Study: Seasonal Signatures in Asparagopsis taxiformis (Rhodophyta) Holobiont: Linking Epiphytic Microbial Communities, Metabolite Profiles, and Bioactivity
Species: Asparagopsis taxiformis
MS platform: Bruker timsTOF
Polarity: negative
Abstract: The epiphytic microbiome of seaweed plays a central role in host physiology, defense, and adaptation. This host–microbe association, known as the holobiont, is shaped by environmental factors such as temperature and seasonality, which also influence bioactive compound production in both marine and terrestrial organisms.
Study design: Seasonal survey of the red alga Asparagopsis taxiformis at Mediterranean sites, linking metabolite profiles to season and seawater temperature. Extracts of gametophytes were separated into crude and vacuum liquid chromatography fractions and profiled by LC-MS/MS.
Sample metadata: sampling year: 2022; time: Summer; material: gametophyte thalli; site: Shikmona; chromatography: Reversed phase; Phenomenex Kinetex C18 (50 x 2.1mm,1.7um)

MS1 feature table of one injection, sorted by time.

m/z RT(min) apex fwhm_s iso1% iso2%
611.467 11.07 2.7e3 15 - -
172.911 11.07 1.9e3 25 - -
187.877 11.07 1.7e3 12 - -
425.364 11.07 1.6e3 14 - -
832.677 11.10 5.4e3 91 - -
711.422 11.10 3.6e3 8 - -
254.987 11.10 3.4e3 12 - -
759.617 11.10 2.8e3 77 65 -
735.527 11.10 2.4e3 73 - -
531.373 11.10 2.3e3 85 - -
471.267 11.10 2.3e3 8 - -
469.270 11.10 2.2e3 8 - -
196.843 11.10 1.7e3 25 - -
673.483 11.10 1.6e3 16 - -
688.825 11.10 1.3e3 14 - -
357.247 11.10 1.2e3 19 - -
171.103 11.10 1.2e3 15 - -
703.292 11.10 1.2e3 10 - -
411.384 11.13 6.6e3 11 - -
302.988 11.13 5.7e3 12 - -
609.452 11.13 3.6e3 9 - -
131.944 11.13 2.6e3 35 - -
497.363 11.13 2.5e3 9 - -
417.374 11.13 2.2e3 9 - -
591.430 11.13 2.0e3 78 - -
689.131 11.13 1.2e3 13 - -
404.327 11.13 1.1e3 13 - -
564.345 11.16 5.4e3 6 - -
759.509 11.16 5.3e3 32 70 36
583.473 11.16 5.1e3 23 41 -
669.301 11.16 1.7e3 14 - -
367.358 11.16 1.7e3 25 - -
725.451 11.16 1.6e3 16 - -
132.923 11.16 1.4e3 22 - -
694.610 11.16 1.3e3 8 - -
688.783 11.16 1.1e3 18 - -
364.322 11.18 6.2e3 6 - -
101.934 11.18 3.9e3 71 - -
665.536 11.18 3.4e3 33 47 -
655.508 11.18 1.4e3 14 - -
379.358 11.21 6.1e3 13 25 -
411.349 11.21 2.1e3 8 - -
487.268 11.21 1.9e3 73 - -
791.538 11.21 1.6e3 23 - -
688.220 11.21 1.3e3 15 - -
799.558 11.23 3.4e3 14 51 -
582.359 11.23 1.7e3 81 - -
199.852 11.23 1.3e3 13 - -
326.271 11.25 6.1e3 11 - -
703.306 11.25 1.6e3 9 - -
591.463 11.25 1.6e3 33 - -
708.252 11.25 1.5e3 10 - -
391.021 11.28 5.2e3 11 - -
305.004 11.28 3.2e3 9 - -
332.296 11.28 3.1e3 12 - -
345.016 11.28 2.0e3 7 - -
456.270 11.28 1.9e3 11 - -
853.364 11.28 1.7e3 8 - -
688.017 11.28 1.2e3 13 - -
214.860 11.28 1.2e3 10 - -
405.037 11.31 5.8e3 10 - -
556.302 11.31 5.5e3 11 31 -
536.295 11.31 2.9e3 10 - -
560.278 11.31 1.5e3 6 - -
298.239 11.36 2.4e3 6 - -
505.390 11.41 3.8e3 7 - -
491.374 11.41 2.9e3 6 - -
446.372 11.41 1.8e3 27 - -
437.320 11.41 1.5e3 4 - -
325.010 11.41 1.2e3 5 - -
674.289 11.43 2.6e3 12 - -
613.172 11.43 2.2e3 22 - -
720.296 11.45 4.1e3 10 30 -
461.363 11.48 1.5e3 4 - -
328.286 11.48 1.5e3 5 - -
615.172 11.50 1.3e3 8 - -
800.562 11.50 1.3e3 8 - -
237.916 11.51 2.1e3 26 - -
760.510 11.51 1.2e3 6 - -
409.405 11.53 2.0e3 23 - -
789.530 11.55 2.8e3 15 49 -
197.902 11.55 1.5e3 35 - -
240.908 11.57 3.8e3 26 - -
239.912 11.57 1.8e3 25 - -
376.857 11.57 1.7e3 11 - -
813.573 11.59 5.0e3 23 57 -
176.950 11.59 2.6e3 29 - -
234.921 11.59 2.3e3 14 - -
699.568 11.59 2.1e3 21 - -
174.954 11.59 1.6e3 17 - -
838.561 11.59 1.4e3 15 - -
318.885 11.62 5.4e3 16 - -
378.852 11.62 1.7e3 21 - -
156.944 11.64 1.7e3 17 - -
411.258 11.64 1.7e3 17 - -
214.860 11.64 1.4e3 12 - -
201.893 11.66 6.7e3 14 - -
119.924 11.66 6.2e3 13 - -
418.811 11.66 4.1e3 18 - -
217.854 11.66 3.1e3 44 - -
154.948 11.66 2.8e3 24 - -
100.926 11.66 2.0e3 33 - -
338.762 11.66 1.2e3 12 - -
511.182 11.68 4.5e3 15 40 -
320.881 11.68 4.4e3 12 - -
202.891 11.68 3.0e3 14 - -
420.807 11.68 2.1e3 14 - -
123.969 11.68 2.1e3 8 - -
384.838 11.68 2.1e3 11 - -
322.877 11.68 2.0e3 8 - -
358.844 11.68 2.0e3 21 - -
682.334 11.68 1.6e3 21 - -
132.900 11.71 6.9e3 20 - -
180.941 11.71 5.7e3 16 - -
360.839 11.71 4.5e3 12 - -
100.968 11.71 3.8e3 19 - -
280.868 11.71 2.6e3 19 - -
298.879 11.71 2.5e3 18 - -
382.843 11.71 2.1e3 9 - -
500.780 11.71 1.9e3 9 - -
417.814 11.71 1.6e3 16 - -
440.815 11.71 1.5e3 11 - -
279.871 11.73 3.1e3 17 - -
300.875 11.73 2.9e3 14 - -
438.818 11.73 2.3e3 15 - -
176.885 11.73 2.0e3 21 - -
160.935 11.73 2.0e3 13 - -
419.810 11.73 1.4e3 12 - -
316.780 11.73 1.3e3 11 - -
174.887 11.75 5.1e3 23 - -
436.821 11.75 4.6e3 14 - -
137.892 11.75 4.6e3 24 - -
180.842 11.75 4.3e3 12 - -
420.972 11.75 2.9e3 12 - -
294.831 11.75 2.1e3 7 - -
199.851 11.75 1.6e3 17 - -
138.890 11.75 1.4e3 10 - -
256.847 11.77 5.6e3 18 - -
416.815 11.77 5.1e3 21 - -
178.844 11.77 3.6e3 13 - -
356.849 11.81 3.0e3 32 - -
691.286 11.81 2.2e3 23 - -
134.973 11.81 1.4e3 11 - -
196.869 11.82 3.4e3 14 - -
199.898 11.82 2.0e3 38 - -
236.863 11.84 1.2e3 9 - -
354.854 11.86 4.0e3 27 - -
302.834 11.86 1.7e3 10 - -
274.880 11.87 4.8e3 23 - -
248.896 11.89 1.5e3 9 - -
352.861 11.91 5.6e3 23 - -
286.891 11.91 3.5e3 23 - -
342.827 11.93 1.6e3 14 - -
180.927 11.95 2.3e3 19 - -
116.973 11.95 1.5e3 25 - -
138.875 11.95 1.4e3 7 - -
246.898 11.97 3.9e3 21 - -
429.214 11.97 2.6e3 17 - -
408.798 11.97 1.6e3 10 - -
340.799 11.99 1.6e3 18 - -
237.872 12.00 3.4e3 18 - -
392.855 12.00 2.9e3 33 - -
300.811 12.00 1.8e3 26 - -
475.179 12.00 1.6e3 8 - -
458.827 12.02 2.1e3 47 - -
242.874 12.02 2.0e3 21 - -
118.952 12.02 1.8e3 44 - -
240.871 12.04 5.3e3 18 - -
234.873 12.04 2.5e3 17 - -
138.911 12.06 5.6e3 59 - -
238.871 12.06 3.0e3 23 - -
239.871 12.06 2.1e3 15 - -
164.896 12.06 1.3e3 11 - -
192.912 12.08 3.0e3 60 - -
162.894 12.08 2.8e3 22 - -
159.894 12.08 2.0e3 15 - -
325.312 12.08 1.9e3 12 - -
156.895 12.08 1.6e3 21 - -
166.957 12.08 1.6e3 22 - -
178.903 12.10 5.2e3 56 - -
176.895 12.12 5.8e3 77 - -
156.921 12.12 3.8e3 65 - -
160.893 12.12 2.2e3 16 - -
310.878 12.14 2.3e3 55 - -
362.891 12.14 1.3e3 11 - -
824.725 12.15 2.5e3 21 - -
428.862 12.15 1.6e3 12 - -
496.796 12.17 2.7e3 37 - -
456.804 12.19 5.1e3 31 - -
423.819 12.19 1.9e3 22 - -
368.849 12.19 1.9e3 39 - -
562.800 12.19 1.5e3 18 - -
482.872 12.20 1.6e3 20 - -
612.797 12.22 5.0e3 23 - -
350.840 12.22 4.4e3 40 - -
347.887 12.22 3.7e3 23 - -
456.835 12.22 2.6e3 37 - -
246.943 12.22 1.9e3 44 - -
562.769 12.22 1.8e3 35 - -
668.733 12.22 1.5e3 16 - -
